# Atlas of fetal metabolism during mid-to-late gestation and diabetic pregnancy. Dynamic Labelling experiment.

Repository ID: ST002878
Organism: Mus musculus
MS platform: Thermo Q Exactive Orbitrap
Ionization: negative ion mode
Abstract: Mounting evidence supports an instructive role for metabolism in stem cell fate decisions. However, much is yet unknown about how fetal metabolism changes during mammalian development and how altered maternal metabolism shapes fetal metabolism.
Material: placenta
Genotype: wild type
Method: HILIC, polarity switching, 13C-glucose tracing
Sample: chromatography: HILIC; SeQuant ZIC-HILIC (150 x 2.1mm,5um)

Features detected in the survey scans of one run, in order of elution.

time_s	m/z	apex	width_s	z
369	198.1095	8.4e4	23	-
369	376.9426	8.1e4	11	-
369	610.0331	7.8e4	11	-
369	380.9202	7.8e4	14	-
369	540.3475	7.7e4	14	-
369	236.9559	7.7e4	14	-
369	381.2223	7.6e4	14	-
369	178.0262	7.4e4	14	-
369	440.9223	7.0e4	11	-
369	517.1541	6.9e4	11	-
369	421.2536	6.8e4	14	-
369	383.2013	6.6e4	14	-
369	495.9408	6.4e4	11	-
369	231.0970	5.6e4	14	-
369	479.1985	5.1e4	11	-
369	118.9621	4.8e4	24	-
369	237.0995	4.4e4	11	-
369	519.1334	4.1e4	11	-
369	416.8781	4.1e4	14	-
369	123.9005	3.8e4	34	-
372	211.9718	1.9e5	11	-
372	293.9177	1.9e5	20	-
372	210.9998	1.8e5	11	-
372	272.0877	1.8e5	14	-
372	369.0257	9.8e4	11	-
372	236.0760	8.1e4	11	-
372	214.0837	6.9e4	17	-
375	471.0665	1.8e5	11	-
375	385.9316	1.7e5	11	-
375	220.0037	1.6e5	11	-
375	318.9758	1.5e5	9	-
375	124.0204	1.5e5	18	-
375	310.0766	1.5e5	14	-
375	544.1921	1.4e5	11	-
375	432.1073	1.1e5	14	-
375	403.9027	1.1e5	14	-
375	183.9659	3.5e4	21	-
378	421.0436	1.7e5	12	-
378	81.9513	1.4e5	12	-
378	520.9989	1.3e5	12	-
